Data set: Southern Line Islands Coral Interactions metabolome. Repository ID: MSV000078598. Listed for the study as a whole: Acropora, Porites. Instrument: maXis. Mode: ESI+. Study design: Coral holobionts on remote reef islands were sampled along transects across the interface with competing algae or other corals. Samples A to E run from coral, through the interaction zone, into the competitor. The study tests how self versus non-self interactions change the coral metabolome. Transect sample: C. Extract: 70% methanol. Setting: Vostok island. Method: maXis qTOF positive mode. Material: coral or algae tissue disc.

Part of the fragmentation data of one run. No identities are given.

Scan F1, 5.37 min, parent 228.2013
  95.084|45
  96.090|20
  104.957|20
  107.084|31
  109.102|31
  110.100|20
  110.976|36
  117.078|24
  128.003|19
  128.964|25
  134.938|25
  138.961|27
  148.952|27
  156.077|19
  156.974|20
  164.924|20
  170.091|22
  171.105|100
  172.114|23
  185.084|28
  219.091|24
  220.020|20

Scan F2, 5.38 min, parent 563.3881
  102.068|81
  104.103|66
  118.062|76
  158.093|85
  173.797|71
  176.098|100
  180.031|74
  205.082|67
  247.163|66
  262.250|62
  268.044|78
  283.020|62
  303.201|64
  312.824|79
  335.190|86
  358.856|69
  405.021|79
  418.437|74
  424.894|69
  442.500|97
  462.833|69
  515.244|66

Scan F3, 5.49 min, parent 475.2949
  184.073|40
  189.089|39
  201.950|34
  202.054|33
  221.025|48
  250.176|100
  251.182|52
  266.924|32
  278.181|45
  315.124|33
  321.919|46
  362.174|47
  368.894|39
  383.864|44
  404.228|34
  404.741|46
  406.003|39
  414.861|37
  415.324|38
  429.284|35
  454.848|46
  461.280|35

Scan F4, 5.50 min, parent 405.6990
  119.050|27
  182.059|25
  185.119|25
  190.951|26
  235.086|27
  242.846|25
  262.254|29
  269.951|27
  278.028|25
  280.276|24
  291.179|29
  302.903|32
  306.161|29
  315.162|31
  317.878|29
  318.105|26
  333.033|29
  350.044|100
  351.803|34
  356.921|25
  367.855|34
  373.984|32

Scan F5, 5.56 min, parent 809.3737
  107.970|44
  123.042|33
  181.986|28
  222.148|24
  288.084|61
  350.037|67
  368.051|100
  452.983|35
  512.087|32
  513.106|24
  530.107|38
  543.783|26
  545.669|38
  600.269|26
  612.305|24
  629.304|26
  647.307|30
  648.297|24
  677.832|25
  703.392|27
  707.960|31
  777.178|31

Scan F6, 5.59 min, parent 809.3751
  202.896|39
  287.091|30
  303.000|36
  335.154|36
  350.041|56
  351.046|58
  370.046|30
  375.013|28
  421.283|29
  425.296|34
  451.209|30
  454.220|45
  512.096|73
  514.092|34
  530.106|54
  540.312|28
  577.947|28
  629.284|37
  647.312|100
  648.313|30
  716.809|37
  809.371|39

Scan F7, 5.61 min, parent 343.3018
  109.100|10
  111.080|12
  121.061|11
  124.995|14
  127.956|12
  131.088|13
  151.083|14
  151.110|16
  153.054|14
  175.067|16
  179.967|11
  183.175|15
  197.092|11
  200.908|16
  214.205|11
  226.126|13
  240.232|100
  241.235|16
  244.200|17
  262.937|13
  264.941|17
  317.137|11

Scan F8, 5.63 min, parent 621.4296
  137.062|61
  157.046|65
  188.105|79
  228.939|63
  265.197|75
  376.156|82
  383.061|100
  402.338|63
  444.236|74
  445.894|72
  451.539|63
  452.284|67
  468.180|90
  471.765|79
  476.302|75
  504.252|70
  528.547|86
  550.795|72
  554.215|91
  577.158|63
  619.313|84
  619.546|77

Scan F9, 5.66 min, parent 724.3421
  168.063|14
  173.116|18
  245.234|15
  302.235|15
  365.114|14
  367.173|14
  402.662|14
  426.821|14
  427.067|84
  428.049|14
  428.080|17
  429.075|17
  445.071|100
  445.151|14
  447.093|14
  448.095|15
  449.018|18
  508.593|15
  521.243|14
  550.847|14
  602.705|17
  724.334|29

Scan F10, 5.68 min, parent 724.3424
  99.052|20
  135.000|22
  199.123|23
  240.127|19
  301.188|19
  320.136|22
  343.233|18
  356.155|24
  427.060|34
  436.056|20
  437.187|18
  445.072|100
  446.121|21
  467.027|18
  479.278|20
  493.398|19
  516.732|20
  522.098|19
  542.624|19
  600.289|17
  651.124|18
  724.348|27

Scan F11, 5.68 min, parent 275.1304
  98.977|19
  109.023|36
  124.009|34
  131.004|32
  134.940|20
  138.061|28
  140.917|24
  152.953|28
  164.087|21
  164.986|27
  166.082|32
  184.106|23
  192.934|19
  198.930|26
  201.930|15
  208.948|27
  212.928|23
  217.016|23
  226.168|18
  234.916|27
  234.952|100
  256.257|30

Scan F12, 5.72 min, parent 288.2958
  102.090|38
  105.959|28
  106.086|74
  107.086|36
  115.056|33
  117.063|32
  117.937|29
  136.922|45
  153.022|31
  154.985|27
  158.110|39
  159.058|27
  161.130|42
  164.937|36
  185.081|41
  186.101|46
  215.117|45
  249.192|46
  252.923|36
  255.172|34
  286.249|32
  288.295|100

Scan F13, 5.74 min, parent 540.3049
  136.115|28
  149.093|31
  196.199|27
  262.253|100
  264.264|54
  279.128|30
  315.187|40
  319.680|36
  329.899|37
  346.830|35
  350.204|27
  351.042|30
  370.188|32
  395.479|29
  412.785|31
  414.193|29
  424.467|29
  433.484|27
  435.150|29
  436.039|27
  451.476|27
  537.300|29

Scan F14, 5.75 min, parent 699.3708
  203.060|29
  243.054|29
  264.273|30
  326.930|26
  333.164|26
  386.129|32
  395.196|32
  437.191|33
  438.182|27
  458.063|30
  468.210|29
  478.085|33
  519.218|25
  569.785|26
  576.747|39
  606.718|25
  606.909|43
  623.083|25
  653.543|31
  657.691|28
  696.325|29
  697.343|100

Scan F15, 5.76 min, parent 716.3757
  92.009|11
  96.082|11
  103.043|11
  119.083|13
  137.134|11
  173.142|13
  177.159|12
  207.216|12
  219.205|12
  224.739|11
  259.155|13
  260.268|12
  261.033|49
  276.270|100
  277.267|31
  294.276|33
  295.279|12
  340.076|13
  437.194|19
  515.795|14
  576.962|13
  633.700|12

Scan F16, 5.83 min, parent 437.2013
  110.071|85
  123.044|96
  135.076|81
  159.070|100
  162.967|77
  169.088|79
  174.086|81
  193.130|81
  217.122|79
  231.070|94
  251.128|87
  255.181|96
  282.945|81
  282.975|77
  284.175|94
  294.179|96
  303.115|85
  328.108|92
  336.193|79
  342.238|83
  355.794|79
  367.020|92

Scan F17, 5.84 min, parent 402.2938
  101.959|34
  105.067|32
  156.035|39
  158.103|31
  163.008|31
  172.127|37
  174.077|39
  226.889|34
  230.139|100
  231.141|48
  236.903|30
  261.944|41
  270.880|42
  273.863|35
  280.853|38
  286.203|72
  289.006|34
  291.220|46
  293.882|37
  306.858|29
  347.212|33
  350.975|38

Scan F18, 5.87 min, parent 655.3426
  97.030|43
  103.039|53
  105.070|39
  110.106|42
  119.087|39
  127.043|47
  145.103|47
  147.121|40
  159.060|48
  159.126|40
  179.074|39
  187.069|43
  217.189|42
  229.198|79
  331.220|100
  332.224|45
  361.205|43
  437.204|43
  438.194|39
  458.156|51
  475.275|40
  570.849|41

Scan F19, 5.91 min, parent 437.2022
  167.086|96
  172.091|72
  174.065|81
  175.112|83
  201.091|76
  211.091|74
  217.034|94
  230.033|87
  235.126|76
  255.105|70
  265.013|76
  277.172|85
  287.010|87
  287.871|91
  296.858|72
  303.132|85
  317.191|76
  328.891|74
  332.841|100
  357.030|83
  369.839|80
  402.195|80

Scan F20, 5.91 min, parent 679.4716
  92.011|23
  95.113|19
  110.977|24
  111.082|20
  133.097|20
  145.046|24
  160.084|20
  201.167|18
  239.107|20
  261.225|34
  287.172|17
  311.257|17
  335.253|17
  345.016|24
  351.250|22
  375.175|19
  437.209|18
  447.223|19
  467.999|17
  533.289|19
  619.754|18
  679.462|100

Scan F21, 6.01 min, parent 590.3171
  121.100|38
  147.110|35
  149.093|44
  159.025|34
  173.023|45
  184.075|100
  220.877|46
  247.129|36
  293.068|37
  299.057|36
  301.250|36
  322.140|42
  331.258|39
  350.074|35
  372.209|49
  378.916|37
  402.838|35
  424.328|35
  439.763|42
  483.479|58
  495.779|36
  525.299|35

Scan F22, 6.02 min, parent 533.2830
  97.001|59
  104.108|59
  131.086|60
  132.099|66
  153.007|100
  168.070|62
  181.069|78
  196.071|60
  212.133|60
  237.108|60
  255.086|63
  295.160|62
  307.238|66
  312.135|74
  332.939|66
  345.841|71
  365.188|62
  372.992|82
  434.996|60
  458.455|65
  519.286|65
  530.782|76

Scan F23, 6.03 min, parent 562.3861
  97.032|70
  104.108|81
  119.087|77
  125.095|68
  132.105|100
  149.020|72
  173.016|79
  219.159|75
  220.936|79
  265.035|75
  277.193|95
  287.165|86
  290.205|77
  302.041|98
  334.004|100
  334.211|77
  373.004|72
  398.415|89
  406.420|95
  427.886|70
  479.740|88
  544.349|72

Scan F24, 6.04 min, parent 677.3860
  117.072|45
  127.106|39
  150.106|37
  163.057|36
  166.164|35
  177.160|50
  191.147|33
  243.214|33
  244.212|32
  261.219|86
  279.251|44
  314.206|33
  333.128|33
  353.262|58
  365.158|33
  377.232|35
  437.192|100
  450.842|39
  508.929|35
  545.827|47
  586.997|40
  675.424|34

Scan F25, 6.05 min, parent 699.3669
  81.953|82
  135.046|88
  137.057|70
  187.148|74
  249.120|74
  261.213|68
  282.175|68
  322.133|88
  337.271|80
  350.185|90
  358.159|92
  394.986|86
  424.906|100
  426.952|82
  437.199|96
  438.195|76
  462.303|94
  496.160|90
  543.263|72
  545.195|84
  628.385|82
  696.341|90

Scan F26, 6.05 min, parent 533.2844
  104.110|100
  132.107|59
  163.110|62
  234.078|60
  249.132|65
  259.079|63
  267.123|65
  275.119|82
  280.916|66
  287.911|66
  314.859|65
  345.153|60
  349.124|63
  350.044|59
  371.215|66
  384.820|59
  401.225|71
  413.861|66
  453.110|72
  457.105|72
  506.190|60
  513.352|62

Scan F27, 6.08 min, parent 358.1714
  125.059|36
  145.106|42
  147.035|100
  152.154|37
  156.038|55
  157.034|37
  191.024|36
  201.021|36
  204.894|38
  215.077|39
  228.057|64
  237.065|40
  258.272|42
  267.039|38
  268.135|38
  277.135|66
  278.151|39
  288.111|41
  293.053|42
  302.191|39
  302.914|42
  358.166|38

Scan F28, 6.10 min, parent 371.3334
  90.972|18
  98.973|15
  111.027|27
  111.077|17
  114.091|19
  123.117|21
  128.037|16
  137.127|21
  144.887|19
  146.102|20
  149.020|17
  215.147|16
  224.116|16
  245.084|22
  268.263|100
  269.262|33
  303.077|19
  306.029|22
  311.056|20
  325.040|17
  329.126|20
  336.877|20

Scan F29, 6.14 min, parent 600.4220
  104.109|23
  109.052|25
  125.021|25
  132.105|24
  171.806|23
  184.073|23
  274.868|23
  275.043|27
  293.166|23
  335.176|23
  337.161|21
  359.256|29
  361.296|24
  381.135|22
  398.840|23
  410.894|30
  437.188|22
  514.322|25
  524.911|26
  533.274|38
  582.398|100
  583.400|51

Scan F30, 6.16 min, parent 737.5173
  296.121|65
  307.064|63
  321.041|89
  397.014|73
  408.200|79
  422.244|81
  433.027|89
  437.189|100
  455.022|63
  466.888|94
  470.836|75
  488.516|69
  538.264|73
  539.262|63
  582.756|69
  587.074|69
  609.771|65
  631.482|79
  646.222|65
  700.338|73
  703.433|63
  708.859|100

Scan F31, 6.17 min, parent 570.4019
  133.090|22
  174.133|19
  175.130|19
  183.121|20
  184.073|100
  185.092|20
  207.996|27
  217.083|19
  249.183|21
  268.096|23
  297.167|21
  351.710|19
  386.136|20
  387.282|20
  425.879|21
  444.340|20
  458.088|19
  468.981|22
  567.884|47
  568.345|28
  568.423|23
  570.399|38

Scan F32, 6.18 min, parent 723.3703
  165.055|18
  215.187|27
  253.103|18
  278.234|27
  313.071|21
  315.983|32
  323.204|22
  335.252|19
  365.131|20
  367.046|24
  371.180|19
  379.102|25
  388.993|21
  408.196|30
  437.099|18
  445.003|27
  477.189|23
  479.374|19
  594.713|18
  605.140|18
  633.359|18
  723.363|100

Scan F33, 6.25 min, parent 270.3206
  98.985|18
  105.067|28
  109.062|19
  112.032|18
  117.986|28
  118.075|19
  136.931|17
  140.964|18
  142.015|19
  156.170|17
  157.181|38
  158.189|100
  159.192|22
  162.980|21
  162.998|17
  167.076|16
  176.907|18
  192.964|21
  198.127|18
  204.956|16
  211.073|22
  228.899|16

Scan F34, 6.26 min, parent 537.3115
  104.107|38
  172.216|12
  182.091|13
  194.003|13
  206.086|14
  217.119|13
  220.108|13
  228.929|12
  239.187|12
  240.133|12
  254.121|12
  314.996|13
  316.815|14
  406.805|13
  412.833|16
  419.308|12
  447.838|12
  488.111|15
  500.688|12
  516.315|12
  535.288|69
  537.308|100

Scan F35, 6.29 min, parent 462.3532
  104.109|100
  107.084|22
  119.087|24
  132.102|46
  133.111|29
  157.054|25
  183.083|30
  187.012|28
  187.055|24
  200.113|23
  211.203|23
  215.953|30
  289.162|22
  298.201|23
  340.803|23
  379.187|25
  380.809|28
  386.219|23
  401.859|23
  404.233|24
  405.238|24
  409.157|26

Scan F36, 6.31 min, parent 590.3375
  115.073|37
  146.979|34
  159.935|35
  212.084|31
  228.075|39
  266.154|44
  275.142|38
  278.905|37
  302.142|39
  319.154|34
  321.123|33
  405.258|32
  409.077|41
  472.128|35
  478.773|36
  492.311|39
  496.967|33
  527.221|32
  531.239|100
  532.265|46
  533.254|34
  534.255|40

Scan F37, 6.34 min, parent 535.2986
  71.932|15
  93.072|13
  104.107|100
  106.108|11
  132.101|46
  150.016|15
  156.038|16
  179.106|14
  183.064|15
  223.095|14
  235.135|12
  271.132|13
  289.169|15
  295.081|14
  334.316|12
  419.268|14
  443.179|12
  451.273|12
  485.200|15
  518.329|12
  532.251|12
  533.258|12

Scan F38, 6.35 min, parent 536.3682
  104.106|100
  105.108|11
  132.101|39
  133.108|11
  135.081|10
  136.989|11
  153.123|10
  246.091|10
  255.105|11
  256.181|12
  264.132|12
  355.115|11
  368.921|13
  369.101|13
  399.763|13
  405.282|15
  408.003|11
  451.091|11
  451.535|11
  481.236|11
  497.375|11
  498.321|11

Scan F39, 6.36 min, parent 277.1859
  91.054|37
  109.067|34
  110.975|43
  112.994|37
  121.102|36
  131.000|77
  136.047|29
  137.059|31
  142.079|43
  145.098|45
  154.941|50
  161.980|33
  162.130|34
  170.910|38
  175.998|49
  198.945|45
  218.938|33
  224.127|32
  232.973|39
  234.954|100
  247.124|44
  257.952|41

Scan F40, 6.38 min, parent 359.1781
  109.046|56
  119.083|37
  139.100|38
  156.035|98
  173.027|51
  182.032|42
  191.026|43
  191.045|52
  191.144|57
  219.059|45
  221.034|43
  227.024|41
  228.055|46
  234.968|47
  248.241|39
  278.144|100
  279.135|53
  293.055|66
  312.121|42
  315.053|40
  334.921|47
  354.182|44

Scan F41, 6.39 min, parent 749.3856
  118.088|66
  229.077|85
  280.200|83
  307.109|68
  340.936|75
  383.673|83
  399.982|64
  413.266|83
  421.214|64
  473.197|77
  492.430|79
  501.468|100
  563.304|75
  571.287|68
  580.203|79
  584.367|70
  587.334|64
  631.143|72
  636.258|68
  652.292|68
  715.292|68
  733.456|64

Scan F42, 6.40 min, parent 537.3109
  90.930|10
  104.107|28
  117.067|10
  160.126|10
  180.088|13
  181.083|11
  184.081|10
  212.841|10
  237.068|10
  269.150|11
  290.060|11
  294.319|13
  350.815|13
  362.076|11
  366.136|10
  381.854|12
  457.126|12
  504.695|10
  511.204|13
  534.365|10
  535.293|13
  537.304|100

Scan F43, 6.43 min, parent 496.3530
  118.051|16
  124.997|15
  129.050|17
  144.100|18
  173.126|17
  184.074|88
  185.075|26
  209.080|19
  232.124|16
  236.150|100
  258.108|16
  263.121|17
  271.021|17
  279.151|15
  285.162|17
  313.276|18
  343.203|15
  362.978|22
  365.142|17
  375.094|16
  407.177|18
  432.116|16

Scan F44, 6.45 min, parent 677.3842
  181.088|51
  278.175|52
  286.256|52
  297.061|55
  304.013|71
  320.204|57
  333.179|51
  362.262|51
  366.971|57
  368.681|57
  377.221|53
  390.300|100
  400.146|65
  411.238|56
  443.247|55
  447.110|57
  460.785|55
  473.982|56
  498.251|52
  503.190|69
  592.348|52
  592.390|52

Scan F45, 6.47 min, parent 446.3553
  95.103|24
  98.977|23
  143.087|29
  159.118|21
  177.111|23
  181.104|22
  215.036|24
  217.046|28
  222.896|23
  233.071|24
  236.150|100
  237.156|52
  293.133|22
  327.158|27
  400.202|26
  401.026|27
  404.874|23
  411.250|27
  423.202|26
  428.344|25
  430.521|30
  432.295|27

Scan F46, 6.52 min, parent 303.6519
  55.025|70
  95.086|100
  109.098|73
  112.989|73
  116.062|64
  117.018|66
  121.105|66
  125.006|64
  135.123|87
  138.941|81
  150.045|72
  151.076|72
  152.117|66
  158.023|66
  189.012|64
  209.043|75
  233.999|69
  239.908|76
  240.093|91
  241.929|64
  265.107|67
  267.130|76

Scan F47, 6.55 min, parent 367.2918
  107.089|39
  112.993|44
  121.111|44
  137.099|38
  149.023|37
  149.103|37
  156.035|40
  159.003|36
  161.133|41
  179.145|100
  191.142|40
  207.168|36
  219.088|40
  224.152|46
  234.739|36
  249.086|46
  251.217|36
  257.115|42
  289.119|38
  293.210|70
  293.298|40
  331.263|36

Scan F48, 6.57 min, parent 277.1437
  95.089|22
  105.021|32
  110.973|20
  112.991|81
  117.020|21
  118.032|25
  131.002|100
  138.028|26
  150.030|22
  172.956|22
  173.014|30
  180.965|24
  193.067|28
  198.929|41
  203.024|27
  217.037|33
  224.136|26
  230.124|27
  231.097|21
  234.953|24
  235.108|24
  249.151|22

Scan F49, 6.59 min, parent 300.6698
  105.074|100
  125.128|64
  132.100|54
  139.016|50
  144.112|61
  158.188|65
  159.116|69
  164.988|93
  171.113|70
  174.112|54
  176.030|64
  184.081|59
  190.051|62
  216.054|69
  230.928|59
  234.137|59
  237.091|53
  241.161|64
  243.010|54
  258.282|58
  265.905|72
  298.346|92

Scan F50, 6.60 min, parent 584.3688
  113.058|34
  137.092|34
  139.073|35
  183.108|37
  190.996|41
  193.158|34
  194.841|34
  289.162|52
  316.879|33
  319.040|40
  324.076|38
  371.073|40
  373.434|48
  413.129|33
  425.264|48
  444.827|37
  455.286|33
  460.879|41
  506.790|39
  525.283|100
  526.286|48
  581.378|35

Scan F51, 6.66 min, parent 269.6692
  98.983|100
  104.111|26
  113.058|27
  120.956|24
  121.103|22
  123.077|21
  124.961|24
  136.934|21
  149.045|26
  153.022|29
  159.133|26
  160.049|28
  162.947|29
  166.067|27
  171.111|27
  184.069|23
  189.947|25
  193.963|30
  208.060|28
  219.091|46
  246.129|24
  267.117|21

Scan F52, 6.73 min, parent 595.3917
  104.114|51
  105.106|61
  120.971|59
  130.122|100
  184.075|55
  207.988|53
  214.013|56
  264.974|61
  284.981|51
  331.213|60
  349.277|60
  366.075|54
  375.054|65
  376.228|65
  417.038|74
  420.749|56
  445.298|53
  454.908|56
  484.894|56
  518.384|54
  535.279|86
  537.291|55

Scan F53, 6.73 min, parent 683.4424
  104.104|11
  105.112|11
  179.064|11
  215.141|10
  303.125|15
  317.091|12
  349.195|13
  359.147|12
  388.209|12
  389.197|13
  390.298|12
  393.039|15
  400.651|15
  409.307|11
  413.262|10
  420.169|11
  421.218|12
  445.273|16
  508.238|12
  530.192|14
  679.429|10
  683.436|100

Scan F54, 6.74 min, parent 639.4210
  206.018|45
  307.005|43
  336.219|45
  353.194|46
  360.850|45
  361.160|44
  365.139|43
  371.226|48
  375.021|43
  375.247|43
  377.213|44
  403.245|46
  416.152|43
  445.264|72
  449.187|43
  467.216|45
  487.219|45
  504.344|100
  505.344|48
  509.289|54
  560.285|44
  595.225|82

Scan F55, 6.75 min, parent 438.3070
  52.000|7
  98.983|10
  111.122|8
  142.028|7
  163.107|7
  172.198|7
  182.059|7
  208.129|7
  247.208|7
  254.051|7
  261.165|8
  266.184|8
  266.285|100
  267.289|29
  268.295|7
  275.152|8
  284.293|31
  339.127|7
  359.185|7
  364.261|9
  381.128|7
  435.271|8

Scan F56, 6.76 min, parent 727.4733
  231.897|61
  289.163|73
  291.220|66
  292.237|95
  293.167|64
  365.139|69
  377.237|66
  379.184|61
  380.285|66
  385.222|75
  392.316|59
  406.268|68
  419.178|63
  445.310|88
  472.077|83
  504.338|100
  595.277|61
  607.366|59
  617.319|73
  624.123|97
  653.249|64
  725.334|61

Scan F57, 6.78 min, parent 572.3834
  104.108|60
  145.999|13
  147.114|13
  155.008|19
  173.021|25
  184.073|100
  185.086|22
  195.010|14
  231.009|13
  239.236|20
  251.188|12
  313.198|13
  313.262|12
  347.260|15
  389.303|36
  390.317|23
  445.264|61
  446.275|17
  468.705|16
  471.255|13
  501.312|13
  504.344|28

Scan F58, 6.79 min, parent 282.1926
  62.019|28
  97.026|26
  104.106|100
  112.990|46
  116.977|24
  123.117|26
  149.030|28
  162.946|41
  174.949|22
  177.037|22
  180.959|59
  184.076|44
  192.959|44
  202.086|25
  208.910|26
  210.969|44
  236.995|24
  246.995|27
  249.032|23
  254.990|39
  257.088|26
  261.161|56

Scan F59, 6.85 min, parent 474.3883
  48.942|23
  104.105|20
  114.070|19
  133.106|27
  144.102|19
  157.046|18
  161.136|17
  233.041|18
  236.148|100
  237.179|25
  249.014|17
  263.005|20
  263.170|20
  278.212|17
  329.892|21
  345.207|23
  367.185|19
  411.323|18
  413.368|19
  418.242|18
  425.153|17
  456.364|24

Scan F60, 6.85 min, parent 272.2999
  91.052|28
  99.044|30
  104.115|51
  105.066|34
  113.993|40
  118.918|34
  136.934|41
  137.090|39
  138.098|32
  144.938|44
  146.042|36
  168.840|28
  171.104|100
  185.117|33
  186.080|34
  186.974|31
  195.915|31
  201.083|35
  210.996|38
  211.077|37
  240.171|29
  270.226|29
